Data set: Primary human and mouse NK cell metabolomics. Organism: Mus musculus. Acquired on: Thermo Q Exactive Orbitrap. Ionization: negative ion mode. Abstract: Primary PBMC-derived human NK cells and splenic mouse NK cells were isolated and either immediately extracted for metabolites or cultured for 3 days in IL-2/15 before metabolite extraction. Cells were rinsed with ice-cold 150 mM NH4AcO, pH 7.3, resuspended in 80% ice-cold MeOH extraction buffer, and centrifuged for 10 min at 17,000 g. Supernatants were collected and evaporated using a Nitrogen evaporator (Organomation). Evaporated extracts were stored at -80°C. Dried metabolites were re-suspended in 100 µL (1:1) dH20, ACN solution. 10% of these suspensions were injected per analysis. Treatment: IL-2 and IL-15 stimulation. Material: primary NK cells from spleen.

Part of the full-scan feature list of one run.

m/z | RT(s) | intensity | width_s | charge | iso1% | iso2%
168.029 | 146 | 1.4e4 | 39 | - | - | -
402.170 | 146 | 1.1e4 | 16 | - | - | -
79.956 | 148 | 2.1e4 | 74 | - | - | -
134.006 | 148 | 1.7e4 | 9 | - | - | -
219.087 | 148 | 1.6e4 | 14 | - | - | -
433.999 | 148 | 1.4e4 | 48 | - | - | -
513.025 | 148 | 1.3e4 | 14 | - | - | -
239.060 | 148 | 1.3e4 | 22 | - | - | -
98.979 | 148 | 1.2e4 | 48 | - | - | -
273.171 | 148 | 1.0e4 | 34 | - | - | -
116.042 | 148 | 8.6e3 | 19 | - | - | -
481.023 | 151 | 2.7e4 | 45 | - | - | -
136.991 | 151 | 1.4e4 | 124 | - | - | -
166.022 | 151 | 1.4e4 | 14 | - | - | -
223.001 | 151 | 1.3e4 | 14 | - | - | -
422.172 | 151 | 1.2e4 | 12 | - | - | -
101.063 | 153 | 2.5e4 | 35 | - | - | -
93.000 | 153 | 1.8e4 | 33 | - | - | -
145.934 | 153 | 1.2e4 | 48 | - | - | -
492.871 | 155 | 1.1e4 | 16 | - | - | -
182.087 | 155 | 9.9e3 | 32 | - | - | -
170.118 | 155 | 9.1e3 | 24 | - | - | -
512.524 | 158 | 1.7e4 | 17 | - | - | -
171.011 | 158 | 1.2e4 | 19 | - | - | -
139.022 | 158 | 1.0e4 | 12 | - | - | -
505.151 | 160 | 2.6e4 | 155 | - | - | -
191.092 | 160 | 1.8e4 | 84 | - | - | -
206.139 | 163 | 2.5e4 | 45 | - | - | -
255.197 | 163 | 1.8e4 | 70 | - | - | -
104.003 | 163 | 1.5e4 | 131 | - | - | -
331.000 | 163 | 1.2e4 | 36 | - | - | -
191.107 | 163 | 9.5e3 | 24 | - | - | -
149.024 | 165 | 2.1e4 | 27 | - | - | -
165.995 | 165 | 1.4e4 | 302 | - | - | -
313.129 | 165 | 1.1e4 | 53 | - | - | -
433.245 | 165 | 1.1e4 | 19 | - | - | -
124.001 | 165 | 9.8e3 | 24 | - | - | -
112.039 | 165 | 9.7e3 | 24 | - | - | -
182.897 | 168 | 2.4e4 | 72 | - | - | -
232.925 | 168 | 1.8e4 | 12 | - | - | -
166.064 | 168 | 1.4e4 | 32 | - | - | -
101.032 | 168 | 1.1e4 | 212 | - | - | -
95.024 | 168 | 1.0e4 | 27 | - | - | -
876.627 | 168 | 9.2e3 | 17 | - | - | -
112.960 | 170 | 1.9e4 | 185 | - | - | -
257.240 | 170 | 1.8e4 | 85 | - | - | -
116.071 | 170 | 1.6e4 | 68 | - | - | -
220.147 | 170 | 1.4e4 | 60 | - | - | -
270.102 | 170 | 1.2e4 | 41 | - | - | -
153.055 | 170 | 9.4e3 | 51 | - | - | -
228.951 | 172 | 2.5e4 | 163 | - | - | -
184.969 | 172 | 2.2e4 | 24 | - | - | -
160.076 | 172 | 2.1e4 | 24 | - | - | -
189.131 | 172 | 1.8e4 | 36 | - | - | -
184.097 | 172 | 1.5e4 | 77 | - | - | -
143.935 | 172 | 1.5e4 | 80 | - | - | -
139.928 | 172 | 1.3e4 | 124 | - | - | -
236.105 | 172 | 1.3e4 | 48 | - | - | -
144.999 | 172 | 1.1e4 | 17 | - | - | -
470.008 | 172 | 1.0e4 | 58 | - | - | -
253.145 | 175 | 1.3e4 | 24 | - | - | -
178.050 | 175 | 1.2e4 | 22 | - | - | -
116.934 | 175 | 1.0e4 | 15 | - | - | -
99.002 | 177 | 3.4e4 | 163 | - | - | -
198.113 | 177 | 2.4e4 | 27 | - | - | -
644.537 | 177 | 1.5e4 | 34 | - | - | -
391.198 | 177 | 1.3e4 | 48 | - | - | -
361.187 | 177 | 1.2e4 | 12 | - | - | -
172.069 | 177 | 1.2e4 | 19 | - | - | -
146.987 | 177 | 9.3e3 | 24 | - | - | -
325.156 | 180 | 1.8e4 | 80 | - | - | -
121.040 | 180 | 1.7e4 | 19 | - | - | -
339.200 | 180 | 1.5e4 | 68 | - | - | -
271.192 | 180 | 1.4e4 | 50 | - | - | -
298.156 | 180 | 1.4e4 | 105 | - | - | -
261.001 | 180 | 1.2e4 | 58 | - | - | -
247.155 | 180 | 9.9e3 | 46 | - | - | -
461.160 | 180 | 8.6e3 | 29 | - | - | -
183.031 | 182 | 2.7e4 | 134 | - | - | -
312.172 | 182 | 1.7e4 | 131 | - | - | -
254.104 | 182 | 1.5e4 | 205 | - | - | -
406.318 | 182 | 1.3e4 | 17 | - | - | -
125.096 | 182 | 1.3e4 | 32 | - | - | -
239.112 | 182 | 1.2e4 | 22 | - | - | -
181.087 | 182 | 1.1e4 | 17 | - | - | -
146.053 | 185 | 1.3e4 | 54 | - | - | -
319.176 | 185 | 1.1e4 | 43 | - | - | -
241.181 | 185 | 9.9e3 | 12 | - | - | -
294.135 | 185 | 9.7e3 | 15 | - | - | -
244.119 | 185 | 9.6e3 | 70 | - | - | -
162.947 | 185 | 9.2e3 | 19 | - | - | -
255.088 | 185 | 8.3e3 | 29 | - | - | -
136.039 | 185 | 6.9e3 | 22 | - | - | -
287.114 | 187 | 1.6e4 | 144 | - | - | -
490.874 | 187 | 1.4e4 | 77 | - | - | -
154.050 | 187 | 1.3e4 | 112 | - | - | -
196.097 | 187 | 1.3e4 | 93 | - | - | -
345.192 | 187 | 8.8e3 | 15 | - | - | -
327.145 | 187 | 8.4e3 | 17 | - | - | -
492.871 | 187 | 7.4e3 | 31 | - | - | -
